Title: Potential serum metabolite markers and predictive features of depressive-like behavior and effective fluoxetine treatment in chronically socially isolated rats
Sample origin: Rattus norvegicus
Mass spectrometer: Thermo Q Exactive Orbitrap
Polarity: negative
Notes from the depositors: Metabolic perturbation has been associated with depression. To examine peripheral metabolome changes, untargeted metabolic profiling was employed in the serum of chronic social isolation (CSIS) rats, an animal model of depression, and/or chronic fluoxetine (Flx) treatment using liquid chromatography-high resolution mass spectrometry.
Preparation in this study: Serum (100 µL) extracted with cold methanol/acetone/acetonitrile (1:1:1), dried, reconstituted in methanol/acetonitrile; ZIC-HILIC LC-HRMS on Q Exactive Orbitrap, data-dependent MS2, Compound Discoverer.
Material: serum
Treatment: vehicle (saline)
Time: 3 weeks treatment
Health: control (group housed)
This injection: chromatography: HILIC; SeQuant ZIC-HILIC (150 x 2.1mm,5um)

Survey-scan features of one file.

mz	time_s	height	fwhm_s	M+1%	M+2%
263.097	652	4.4e4	13	-	-
115.053	655	1.4e5	10	-	-
159.078	655	1.0e5	10	-	-
646.787	655	5.9e4	10	-	-
150.999	655	3.1e4	62	-	-
273.145	655	2.6e4	13	-	-
116.922	655	1.1e4	13	-	-
697.311	658	4.3e5	10	68	-
71.014	658	4.0e5	46	-	-
243.968	658	3.3e5	23	-	-
132.068	658	1.8e5	13	-	-
99.927	658	9.0e4	23	-	-
89.016	658	4.6e4	39	-	-
267.072	658	1.8e4	13	-	-
235.926	662	2.9e5	13	-	-
157.013	662	1.7e5	16	-	-
215.033	662	1.6e5	16	-	-
134.866	662	1.3e5	20	-	-
73.971	662	1.1e5	98	-	-
155.875	662	7.3e4	16	-	-
137.026	662	7.3e4	101	-	-
83.025	662	6.8e4	26	-	-
136.864	662	5.1e4	13	-	-
192.929	662	5.0e4	53	-	-
290.088	662	4.4e4	16	-	-
138.032	662	4.2e4	23	-	-
157.873	662	3.7e4	20	-	-
174.957	662	3.2e4	36	-	-
189.932	662	2.4e4	46	-	-
146.924	662	2.3e4	13	-	-
172.959	662	2.3e4	26	-	-
251.077	662	2.2e4	20	-	-
102.950	662	2.2e4	16	-	-
82.030	662	1.5e4	16	-	-
126.032	662	1.4e4	13	-	-
135.077	662	1.2e4	13	-	-
134.001	662	1.2e4	13	-	-
86.000	665	2.2e5	16	-	-
186.089	665	2.1e5	13	-	-
118.052	665	2.0e5	16	-	-
